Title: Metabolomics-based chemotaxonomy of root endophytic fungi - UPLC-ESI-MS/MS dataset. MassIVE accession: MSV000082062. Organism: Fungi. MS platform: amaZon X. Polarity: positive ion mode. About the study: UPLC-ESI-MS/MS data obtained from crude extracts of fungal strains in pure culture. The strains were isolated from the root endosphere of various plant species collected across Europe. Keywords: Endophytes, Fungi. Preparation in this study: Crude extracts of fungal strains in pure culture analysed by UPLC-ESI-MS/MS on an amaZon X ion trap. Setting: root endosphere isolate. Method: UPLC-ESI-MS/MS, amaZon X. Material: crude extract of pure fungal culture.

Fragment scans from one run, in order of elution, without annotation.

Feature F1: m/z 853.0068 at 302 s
398.132 280, 398.443 24, 399.057 58, 399.220 34, 560.309 23, 562.430 37, 706.393 999, 706.573 229, 707.413 712, 707.574 136, 708.352 143, 708.614 70, 709.335 47, 836.272 21, 851.384 24

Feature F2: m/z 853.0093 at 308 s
358.959 81, 398.134 179, 399.076 133, 586.272 144, 587.241 137, 604.180 185, 606.179 156, 649.397 190, 654.299 27, 706.446 999, 707.354 464, 707.505 67, 707.684 38, 708.177 70, 709.428 56, 779.493 46, 791.303 67, 803.977 34, 805.392 91, 807.493 251, 807.835 115, 822.647 98

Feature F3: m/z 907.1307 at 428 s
303.012 24, 465.013 999, 465.185 136, 465.997 111, 466.147 33

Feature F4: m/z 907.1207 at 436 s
304.020 117, 433.865 450, 464.993 999, 493.712 648, 546.293 32, 623.520 151, 624.455 96, 626.052 128, 650.274 416, 830.334 736, 836.400 294, 872.172 63, 887.679 474, 888.829 70, 892.338 551, 904.388 26

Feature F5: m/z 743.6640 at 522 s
300.946 34, 462.978 358, 463.157 27, 464.023 72, 563.198 25, 707.193 42, 725.277 999, 725.466 102, 726.259 427, 726.496 22, 727.233 105, 727.438 23

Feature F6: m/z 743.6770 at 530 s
301.068 26, 463.021 471, 463.972 127, 464.902 22, 707.147 39, 724.202 23, 725.256 999, 725.487 38, 726.248 440, 726.645 24, 727.196 67

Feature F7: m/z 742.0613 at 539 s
298.972 217, 299.953 57, 460.957 579, 461.975 116, 462.977 59, 723.257 999, 723.436 72, 724.234 361, 724.504 80, 725.266 307, 726.273 31

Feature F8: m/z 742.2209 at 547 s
298.959 98, 446.978 37, 460.978 36, 707.230 82, 708.173 80, 723.263 590, 724.298 179, 725.301 999, 725.625 35, 726.252 359

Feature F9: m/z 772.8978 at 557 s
448.815 21, 473.925 34, 490.920 53, 491.903 999, 492.888 313, 493.947 56, 509.872 36, 612.183 65, 628.127 25, 754.153 396, 755.150 153, 756.194 42

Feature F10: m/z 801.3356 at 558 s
276.982 999, 278.030 648, 278.988 461, 356.984 371, 359.115 216, 402.995 425, 476.866 137, 480.053 152, 539.903 407, 543.219 172, 551.092 178, 552.130 165, 556.945 278, 558.516 324, 560.178 232, 596.397 149, 613.459 198, 669.366 387, 689.258 283, 714.244 132, 764.639 270, 782.373 246

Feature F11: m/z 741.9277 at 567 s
298.947 109, 300.053 26, 318.969 87, 332.212 26, 447.013 157, 461.005 206, 462.873 44, 463.082 91, 464.022 42, 600.805 39, 610.681 24, 683.275 44, 699.148 63, 707.184 47, 707.354 65, 723.266 818, 723.487 67, 723.720 43, 724.234 215, 724.437 85, 725.293 999, 726.358 121

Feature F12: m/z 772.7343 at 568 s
389.852 175, 417.210 445, 491.876 999, 492.924 610, 509.053 198, 509.942 372, 517.366 262, 549.085 199, 612.067 964, 612.999 302, 629.442 389, 630.960 259, 634.480 194, 643.084 165, 653.178 318, 685.335 298, 706.560 325, 707.991 180, 728.256 186, 753.149 188, 754.113 593, 755.133 164

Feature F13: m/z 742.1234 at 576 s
298.984 60, 460.966 235, 461.988 65, 463.024 27, 723.285 999, 724.216 422, 725.203 108, 726.313 23

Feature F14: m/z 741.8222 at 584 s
282.960 34, 298.915 68, 299.997 43, 317.013 31, 447.132 27, 460.951 166, 462.836 26, 463.073 57, 561.095 20, 601.549 34, 602.513 27, 723.268 999, 724.249 451, 724.371 76, 725.304 104

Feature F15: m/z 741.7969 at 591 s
255.085 60, 300.271 53, 398.866 62, 447.056 74, 448.030 47, 460.997 246, 461.921 46, 463.038 74, 542.991 51, 601.502 204, 602.428 47, 643.241 48, 664.210 46, 693.928 92, 695.432 53, 707.522 59, 711.210 42, 722.116 56, 723.235 999, 724.217 263, 725.201 300, 725.530 66

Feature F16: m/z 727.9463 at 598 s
317.741 145, 347.957 194, 357.926 146, 385.160 140, 401.897 187, 447.802 353, 448.062 165, 448.928 263, 463.187 431, 465.833 331, 479.049 271, 495.946 208, 496.441 385, 601.293 272, 641.167 831, 642.267 566, 643.991 170, 683.196 146, 709.302 324, 710.087 999, 710.251 231, 711.191 526

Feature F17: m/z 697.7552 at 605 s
247.178 29, 309.865 22, 398.897 20, 416.881 82, 417.123 90, 457.866 56, 561.460 22, 644.553 34, 656.115 37, 659.303 30, 679.181 999, 679.358 157, 680.279 523, 680.750 87, 681.183 58, 681.354 79, 681.562 83

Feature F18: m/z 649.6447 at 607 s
226.958 130, 297.158 763, 310.022 250, 328.084 507, 420.145 113, 461.923 75, 469.366 322, 477.053 367, 481.022 637, 482.115 290, 485.865 261, 569.084 308, 577.177 186, 620.460 449, 630.501 999, 633.023 353

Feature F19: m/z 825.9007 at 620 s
418.991 434, 543.280 711, 544.053 584, 555.256 426, 557.289 505, 564.741 680, 625.148 526, 641.428 581, 643.306 575, 687.937 999, 702.178 805, 744.678 493, 759.210 455, 761.428 506, 764.240 784, 782.210 920, 791.240 702, 799.097 469, 806.198 856, 807.480 609, 808.656 612, 809.431 626

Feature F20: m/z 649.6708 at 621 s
324.896 119, 341.991 409, 355.053 507, 374.928 93, 388.959 397, 414.835 204, 437.210 339, 460.022 267, 478.772 358, 509.272 419, 566.833 141, 569.157 999, 603.397 543, 606.304 201, 607.586 217, 630.226 443, 630.504 184, 630.684 133, 631.085 450, 631.344 275, 633.396 201, 633.742 333

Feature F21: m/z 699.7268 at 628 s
418.971 103, 419.940 27, 681.248 999, 681.529 40, 682.221 380, 682.580 20, 683.260 100

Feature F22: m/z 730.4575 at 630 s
347.986 132, 450.789 100, 467.893 999, 468.229 178, 468.871 335, 495.942 496, 496.793 102, 551.084 60, 620.523 58, 624.587 62, 629.116 89, 685.481 83, 686.067 380, 686.551 61, 686.739 60, 687.020 120, 711.991 209, 712.221 312, 713.041 82, 713.315 72, 714.122 61, 728.885 133

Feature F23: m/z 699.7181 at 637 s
418.956 51, 446.990 44, 680.759 33, 681.223 999, 681.523 34, 682.236 485, 682.607 38, 683.327 123

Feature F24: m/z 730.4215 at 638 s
221.116 77, 467.914 234, 475.116 87, 495.972 162, 496.869 126, 497.155 97, 502.923 195, 503.224 79, 521.897 72, 546.823 108, 547.191 999, 548.005 113, 548.228 74, 567.991 81, 586.397 86, 647.459 145, 685.259 85, 711.633 112, 712.226 86, 713.026 77, 713.210 139, 713.617 71

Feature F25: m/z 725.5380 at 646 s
283.018 22, 444.972 79, 445.996 32, 446.985 81, 447.976 26, 459.102 27, 707.322 999, 707.565 36, 708.237 501, 709.282 104

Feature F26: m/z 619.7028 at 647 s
304.897 119, 392.115 29, 397.178 55, 421.304 71, 431.208 25, 437.037 999, 438.059 111, 479.084 25, 576.397 88, 597.053 90, 601.428 62, 602.303 34, 603.276 40, 603.595 72

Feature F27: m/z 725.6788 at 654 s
444.985 89, 445.952 30, 447.039 56, 707.286 999, 707.530 112, 708.250 439, 709.282 115

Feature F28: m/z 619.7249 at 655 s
316.833 348, 326.021 407, 336.209 645, 359.736 178, 412.062 27, 437.114 237, 600.115 999, 601.208 278

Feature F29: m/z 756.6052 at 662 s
346.991 40, 384.834 34, 475.915 514, 476.929 220, 477.941 72, 495.833 41, 497.099 42, 558.241 32, 594.113 728, 595.172 295, 596.114 54, 630.272 44, 635.743 36, 712.015 50, 716.272 34, 720.491 44, 737.199 78, 737.498 44, 738.126 999, 739.138 477, 739.415 51, 740.080 43

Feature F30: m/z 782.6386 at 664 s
261.049 999, 446.147 269, 483.163 240, 510.303 378, 523.026 357, 525.168 281, 527.235 762, 540.777 690, 541.074 669, 602.460 257, 609.272 583, 611.305 240, 611.505 535, 614.491 255, 657.178 226, 700.414 508, 701.147 335, 738.367 203, 746.487 455, 752.995 224, 761.789 289, 765.443 893

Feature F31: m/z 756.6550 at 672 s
320.063 34, 366.679 61, 446.953 47, 449.084 32, 475.855 104, 476.946 77, 477.871 34, 493.865 45, 495.902 168, 496.875 43, 498.581 47, 585.590 34, 594.045 87, 594.300 34, 595.072 50, 603.428 38, 712.459 32, 737.074 59, 737.423 43, 738.167 999, 739.164 429, 740.001 108

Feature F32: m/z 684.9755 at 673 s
282.198 41, 427.182 23, 630.497 49, 648.557 79, 666.599 999, 667.653 452, 668.542 100

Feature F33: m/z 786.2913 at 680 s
263.039 999, 263.974 187, 424.947 50, 541.186 20, 541.547 29, 542.000 121, 542.526 136, 543.294 49, 543.700 38, 543.965 29, 687.178 21

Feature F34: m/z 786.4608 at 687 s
263.036 999, 263.990 186, 270.866 32, 390.990 43, 425.103 82, 493.193 67, 505.229 41, 512.993 30, 529.085 63, 541.973 37, 542.227 175, 542.503 204, 542.857 120, 543.047 69, 543.423 68, 548.117 26, 697.397 70, 703.866 32, 740.210 50, 750.678 25, 766.522 22, 767.678 51

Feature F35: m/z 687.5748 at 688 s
235.045 28, 263.019 758, 264.058 87, 305.034 161, 306.018 31, 326.966 33, 329.041 105, 359.018 87, 360.071 38, 370.979 67, 389.031 57, 406.952 165, 407.980 46, 424.971 999, 425.963 254, 524.836 30, 525.132 47, 667.528 191, 668.614 81, 669.174 60, 669.459 28, 670.103 38

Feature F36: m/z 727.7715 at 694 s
285.054 22, 446.992 110, 447.979 41, 709.321 999, 710.237 428, 711.247 87

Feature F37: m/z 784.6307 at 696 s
263.058 999, 418.866 86, 448.303 90, 489.199 184, 490.084 135, 493.344 133, 527.127 168, 529.218 348, 530.212 83, 542.476 137, 543.368 89, 609.564 141, 611.235 106, 612.372 102, 613.506 140, 699.960 82, 700.457 273, 702.366 85, 719.615 113, 766.365 96, 767.627 123, 782.548 130

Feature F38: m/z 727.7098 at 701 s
285.018 23, 446.996 131, 447.995 42, 709.327 999, 710.315 409, 711.290 107

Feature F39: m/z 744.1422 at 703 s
283.116 20, 355.014 79, 429.928 28, 461.151 100, 462.044 24, 463.069 999, 464.080 289, 601.526 50, 602.578 29, 607.388 44, 660.398 22, 724.553 29, 725.230 115, 726.540 41, 727.176 33

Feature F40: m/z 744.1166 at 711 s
355.099 81, 388.147 39, 460.943 65, 462.083 51, 463.096 999, 464.139 152, 465.108 36, 475.242 41, 487.367 43, 525.073 60, 600.359 36, 601.389 142, 602.384 123, 619.490 39, 629.366 44, 663.398 82, 708.678 32, 724.280 203, 725.251 549, 726.244 219, 727.181 55, 727.512 77

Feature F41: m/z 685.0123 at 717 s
281.973 21, 283.142 23, 631.641 26, 648.599 116, 649.523 25, 666.652 999, 667.611 430, 668.580 108

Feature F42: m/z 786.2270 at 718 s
262.990 999, 264.034 133, 265.009 204, 353.085 90, 405.116 122, 490.089 172, 491.058 129, 493.215 129, 504.555 106, 505.082 226, 528.140 101, 529.248 583, 531.193 326, 542.906 165, 613.408 675, 614.568 153, 615.417 214, 645.245 102, 720.178 90, 766.405 202, 767.473 213, 768.155 138

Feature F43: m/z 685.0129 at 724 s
282.088 27, 630.560 21, 632.699 25, 648.625 92, 649.565 58, 666.623 999, 667.625 487, 668.635 122

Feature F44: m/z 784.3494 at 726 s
262.953 999, 318.943 309, 489.175 530, 503.168 267, 504.167 136, 527.222 560, 528.161 152, 529.117 396, 541.085 140, 541.899 129, 611.444 721, 612.348 300, 613.396 983, 614.425 335, 684.334 144, 702.960 195, 709.325 231, 739.056 163, 765.351 281, 766.650 232, 767.410 297, 782.510 273

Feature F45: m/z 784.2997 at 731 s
263.023 717, 317.211 410, 319.077 282, 489.217 234, 490.267 149, 498.084 130, 527.251 215, 528.367 173, 529.196 569, 530.241 141, 596.928 198, 598.303 127, 611.267 226, 611.469 398, 613.382 999, 614.390 329, 715.962 132, 744.477 130, 765.460 267, 766.427 161, 767.459 125, 782.536 178

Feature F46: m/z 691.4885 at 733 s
243.053 53, 296.153 47, 314.116 117, 363.053 74, 394.959 46, 447.082 67, 463.212 106, 489.241 48, 517.085 81, 530.209 41, 549.379 999, 550.175 94, 550.419 161, 551.405 117, 560.241 42, 572.178 64, 607.344 81, 609.272 45, 611.334 74, 634.522 48, 664.709 61, 672.632 44

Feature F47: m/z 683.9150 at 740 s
282.141 36, 284.992 658, 285.996 122, 287.097 33, 327.034 24, 356.958 34, 447.003 142, 447.988 72, 521.215 109, 522.102 50, 630.564 36, 648.518 85, 649.543 42, 663.866 23, 666.598 999, 667.646 367, 681.564 35

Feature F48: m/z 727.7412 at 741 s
385.207 27, 447.004 96, 448.018 47, 557.303 20, 669.148 25, 683.356 26, 708.636 32, 709.282 999, 710.308 330, 711.347 123

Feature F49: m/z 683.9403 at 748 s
282.189 53, 285.009 198, 446.997 53, 521.165 74, 522.219 28, 630.603 57, 631.605 21, 648.613 117, 649.726 36, 666.615 999, 667.579 422

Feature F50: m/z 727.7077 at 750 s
284.983 31, 446.975 151, 447.990 51, 709.293 999, 710.291 489, 711.319 88

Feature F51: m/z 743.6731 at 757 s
355.047 90, 461.082 137, 463.117 999, 464.083 257, 487.317 20, 489.113 29, 572.419 22, 601.445 31, 602.454 25, 669.168 21, 725.579 22, 726.582 23

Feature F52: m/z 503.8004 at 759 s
184.923 122, 200.948 54, 229.022 441, 233.147 668, 252.928 559, 338.959 999, 425.185 354

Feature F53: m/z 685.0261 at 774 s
282.105 42, 630.606 28, 648.588 78, 649.617 51, 666.611 999, 667.592 451, 668.589 158

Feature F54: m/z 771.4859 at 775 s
317.045 133, 473.193 109, 475.215 264, 487.154 125, 489.190 285, 513.200 999, 514.252 386, 515.256 739, 516.171 208, 517.145 429, 531.299 96, 587.402 100, 597.324 361, 599.322 169, 611.373 412, 612.278 136, 613.463 659, 615.477 195, 627.385 146, 654.289 134, 752.345 174, 753.421 259

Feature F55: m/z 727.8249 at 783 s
318.964 26, 446.932 118, 447.094 44, 448.127 32, 448.918 46, 471.133 28, 473.119 27, 645.148 51, 646.011 22, 647.111 29, 708.486 29, 709.287 999, 710.247 349, 711.341 123

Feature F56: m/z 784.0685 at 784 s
283.149 56, 317.057 126, 319.033 133, 332.986 60, 489.206 607, 490.239 115, 501.133 262, 503.068 60, 527.210 797, 528.174 442, 529.183 682, 530.249 101, 611.363 999, 612.392 255, 613.403 803, 614.436 140, 700.313 94, 701.087 95, 766.517 57, 767.429 85, 767.694 81, 782.355 63

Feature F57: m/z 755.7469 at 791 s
284.961 64, 447.008 228, 447.978 46, 708.881 20, 709.268 999, 710.277 277, 711.322 92

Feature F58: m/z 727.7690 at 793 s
286.087 35, 287.053 50, 385.096 49, 446.991 125, 448.039 31, 471.061 76, 569.179 26, 586.335 24, 599.367 30, 603.272 41, 613.334 51, 641.420 21, 674.647 50, 685.199 44, 686.015 29, 687.429 27, 708.178 23, 708.547 80, 709.274 999, 710.242 382, 711.448 72, 714.459 22

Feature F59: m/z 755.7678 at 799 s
285.066 64, 285.897 66, 446.946 177, 447.897 92, 474.102 166, 475.157 92, 477.136 95, 498.992 55, 501.231 288, 515.367 85, 529.125 96, 584.366 70, 585.324 371, 597.335 69, 611.429 74, 613.443 279, 639.414 72, 658.678 98, 709.253 999, 710.235 277, 710.441 167, 711.290 168

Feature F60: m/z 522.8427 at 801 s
240.928 47, 254.116 44, 268.202 74, 270.168 808, 271.233 231, 296.147 68, 298.169 999, 299.151 381, 300.366 65, 306.990 24, 379.053 33, 486.272 25, 486.939 30

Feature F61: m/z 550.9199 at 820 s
208.022 28, 296.334 108, 298.149 999, 299.259 134, 343.022 38, 376.053 22, 392.991 54, 486.178 37

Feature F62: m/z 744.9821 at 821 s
355.108 77, 463.074 999, 464.157 303, 465.128 52, 487.049 34, 489.108 38, 563.429 22, 573.353 25, 585.272 25, 608.333 46, 661.143 49, 664.394 147, 665.502 32, 685.524 26, 727.672 37

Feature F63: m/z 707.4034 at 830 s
395.115 40, 425.227 101, 454.929 39, 506.248 59, 551.123 57, 554.085 39, 565.335 76, 607.406 48, 624.928 56, 625.233 374, 626.271 999, 626.855 175, 627.246 278, 627.746 52, 629.058 49, 663.349 153, 664.398 47, 686.647 87, 687.525 53, 689.443 78, 690.678 48, 705.452 151
